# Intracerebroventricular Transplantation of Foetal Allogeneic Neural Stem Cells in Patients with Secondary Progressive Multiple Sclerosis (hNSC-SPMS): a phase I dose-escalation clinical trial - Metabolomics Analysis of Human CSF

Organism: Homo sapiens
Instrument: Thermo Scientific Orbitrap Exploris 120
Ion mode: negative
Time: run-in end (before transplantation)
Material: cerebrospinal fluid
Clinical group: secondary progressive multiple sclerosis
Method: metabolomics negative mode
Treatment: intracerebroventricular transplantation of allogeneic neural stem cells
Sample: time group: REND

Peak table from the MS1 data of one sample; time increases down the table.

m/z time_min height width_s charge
516.391 3.75 1.2e5 2 -
450.297 3.75 1.2e5 3 -
954.123 3.75 1.1e5 2 -
800.545 3.75 9.0e4 2 -
875.146 3.75 8.6e4 3 -
175.061 3.75 7.8e4 3 -
898.153 3.75 6.5e4 2 3
88.004 3.76 7.8e5 3 -
473.385 3.76 3.9e5 4 1
742.540 3.76 3.4e5 3 1
593.373 3.76 3.3e5 6 -
417.340 3.76 3.1e5 4 1
329.288 3.76 2.7e5 2 -
453.271 3.76 2.6e5 3 -
140.986 3.76 2.6e5 2 -
850.491 3.76 2.3e5 4 -
403.325 3.76 2.3e5 4 -
579.358 3.76 2.1e5 4 1
607.203 3.76 1.9e5 1 -
829.580 3.76 1.7e5 3 -
237.098 3.76 1.3e5 2 -
163.040 3.76 1.1e5 4 -
819.158 3.76 1.1e5 4 3
727.108 3.76 1.0e5 2 -
684.173 3.76 9.6e4 4 -
187.061 3.76 8.8e4 2 -
547.422 3.76 8.2e4 2 -
171.048 3.76 7.4e4 3 -
239.077 3.76 1.3e6 5 -
103.040 3.76 1.1e6 2 -
128.035 3.76 1.0e6 1 -
716.524 3.76 6.0e5 2 1
645.130 3.76 5.8e5 4 1
617.231 3.76 3.0e5 2 -
103.004 3.76 2.9e5 2 -
117.019 3.76 2.9e5 2 -
207.106 3.76 2.6e5 3 -
253.217 3.76 2.5e5 18 -
425.185 3.76 2.3e5 10 -
685.116 3.76 2.1e5 2 1
902.522 3.76 2.0e5 2 -
371.066 3.76 2.0e5 2 -
404.310 3.76 1.9e5 5 -
159.066 3.76 1.7e5 4 -
94.981 3.76 1.7e5 2 -
376.279 3.76 1.7e5 6 -
215.092 3.76 1.4e5 2 -
597.368 3.76 1.3e5 3 -
419.320 3.76 1.3e5 1 -
687.579 3.76 1.3e5 2 -
748.529 3.76 1.1e5 2 -
231.087 3.76 1.1e5 2 -
737.537 3.76 1.1e5 2 -
535.135 3.76 1.0e5 4 -
685.171 3.76 9.5e4 2 -
617.482 3.76 9.4e4 3 -
287.994 3.76 8.5e4 2 -
131.071 3.76 8.2e4 1 -
352.201 3.76 7.9e4 3 -
951.234 3.76 7.5e4 2 -
565.109 3.76 7.4e4 2 -
855.660 3.76 6.9e4 3 -
819.552 3.76 6.9e4 2 -
201.077 3.76 6.4e4 4 -
854.592 3.77 1.3e6 2 1
778.560 3.77 1.3e6 3 1
804.577 3.77 1.3e6 3 1
167.038 3.77 1.0e6 2 -
155.002 3.77 7.7e5 2 -
826.560 3.77 5.4e5 3 1
792.555 3.77 5.0e5 2 1
788.545 3.77 4.3e5 2 1
65.015 3.77 4.3e5 18 -
449.295 3.77 3.0e5 3 -
820.563 3.77 2.6e5 1 -
876.507 3.77 2.6e5 4 1
129.056 3.77 2.5e5 5 -
810.529 3.77 2.0e5 2 1
75.009 3.77 2.0e5 4 -
179.035 3.77 1.8e5 2 -
724.529 3.77 1.6e5 2 -
595.174 3.77 1.4e5 3 -
927.525 3.77 1.4e5 3 -
774.545 3.77 1.4e5 2 -
776.544 3.77 1.3e5 3 1
799.561 3.77 1.3e5 1 -
448.064 3.77 1.2e5 3 -
838.561 3.77 1.0e5 2 -
773.581 3.77 9.7e4 3 -
341.109 3.77 9.7e4 1 -
259.119 3.77 9.0e4 2 -
750.545 3.77 8.9e4 2 -
185.082 3.77 7.3e4 3 -
72.993 3.77 7.3e4 1 -
761.582 3.77 9.0e5 5 1
840.576 3.77 7.9e5 2 1
593.123 3.77 6.7e5 9 -
136.892 3.77 6.6e5 2 -
445.085 3.77 5.5e5 7 1
842.592 3.77 5.5e5 2 1
747.566 3.77 4.5e5 5 1
828.577 3.77 4.4e5 2 -
669.175 3.77 4.0e5 2 1
792.531 3.77 3.6e5 3 1
281.249 3.77 2.5e5 13 -
850.560 3.77 1.8e5 3 1
866.592 3.77 1.6e5 2 1
433.103 3.77 1.6e5 3 -
683.173 3.77 1.5e5 6 -
814.561 3.77 1.5e5 3 -
892.607 3.77 1.4e5 2 -
519.104 3.77 1.4e5 3 -
852.576 3.77 1.3e5 2 -
966.196 3.77 1.0e5 2 -
869.675 3.77 7.7e4 3 -
655.159 3.77 1.2e6 3 1
521.137 3.77 1.1e6 11 -
134.047 3.77 2.7e5 5 -
187.098 3.77 2.2e5 3 -
864.576 3.77 2.1e5 2 1
670.121 3.77 2.0e5 5 -
618.233 3.77 1.6e5 2 1
521.398 3.77 1.2e5 3 -
743.194 3.77 9.7e4 2 -
132.900 3.77 9.6e4 2 -
311.099 3.77 9.2e4 3 -
173.082 3.78 1.8e5 3 -
715.126 3.78 1.6e5 2 -
729.142 3.78 1.4e5 2 -
716.126 3.78 1.3e5 1 1
353.200 3.78 1.1e5 3 -
787.597 3.78 1.5e5 5 -
223.798 3.78 1.4e5 2 -
221.800 3.78 1.1e5 3 -
214.833 3.78 7.0e4 6 -
524.134 3.78 6.0e4 8 -
522.137 3.79 3.6e5 11 -
212.835 3.79 7.6e4 6 -
225.796 3.79 6.8e4 2 -
201.026 3.79 7.8e5 1 1
103.040 3.79 6.2e5 3 -
187.010 3.79 3.8e5 1 -
217.003 3.79 3.5e5 2 -
234.976 3.79 2.4e5 2 -
202.987 3.79 1.8e5 1 -
236.971 3.79 1.0e5 1 -
235.974 3.79 9.0e4 1 -
277.051 3.79 8.7e4 5 -
172.994 3.79 7.2e4 1 -
100.934 3.80 3.6e5 3 -
145.051 3.80 2.6e5 4 -
156.991 3.80 2.5e5 2 -
144.923 3.80 1.4e5 2 -
143.071 3.80 1.2e5 6 -
142.975 3.80 9.3e4 2 -
315.181 3.80 6.5e4 3 -
171.103 3.80 3.4e5 3 -
149.061 3.80 2.5e5 4 -
157.087 3.80 2.1e5 4 -
119.035 3.80 1.3e5 21 -
173.118 3.80 7.3e4 4 -
187.134 3.80 6.7e4 1 -
163.077 3.80 6.0e4 2 -
118.924 3.81 8.2e5 1 -
523.134 3.81 2.2e5 13 -
242.176 3.81 1.6e5 1 -
185.118 3.81 1.4e5 2 -
162.931 3.81 1.2e5 1 -
100.968 3.81 1.0e5 2 -
96.960 3.81 1.3e6 2 -
122.970 3.81 6.5e5 1 -
278.870 3.81 4.9e5 2 -
103.004 3.81 2.4e5 3 -
180.941 3.81 2.2e5 1 -
360.839 3.81 2.2e5 1 -
201.893 3.81 2.1e5 1 -
176.949 3.81 2.1e5 2 -
213.150 3.81 1.7e5 1 -
311.169 3.81 1.5e5 2 -
161.914 3.81 1.2e5 2 -
320.880 3.81 1.1e5 1 -
280.866 3.81 1.1e5 1 -
240.908 3.81 1.1e5 2 -
93.021 3.81 1.1e5 4 -
279.870 3.81 9.2e4 2 -
119.924 3.81 8.8e4 2 -
199.134 3.81 6.7e4 6 -
98.972 3.82 9.2e5 2 -
178.945 3.82 3.1e5 2 -
416.814 3.82 1.6e5 1 -
96.976 3.82 1.6e5 3 -
196.885 3.82 1.3e5 1 -
156.997 3.82 1.3e5 2 -
158.993 3.82 1.2e5 2 -
164.889 3.82 1.2e5 1 -
122.072 3.82 1.2e5 3 -
436.820 3.82 9.3e4 1 -
161.890 3.82 8.5e4 2 -
173.009 3.82 8.3e4 3 -
162.889 3.82 8.0e4 1 -
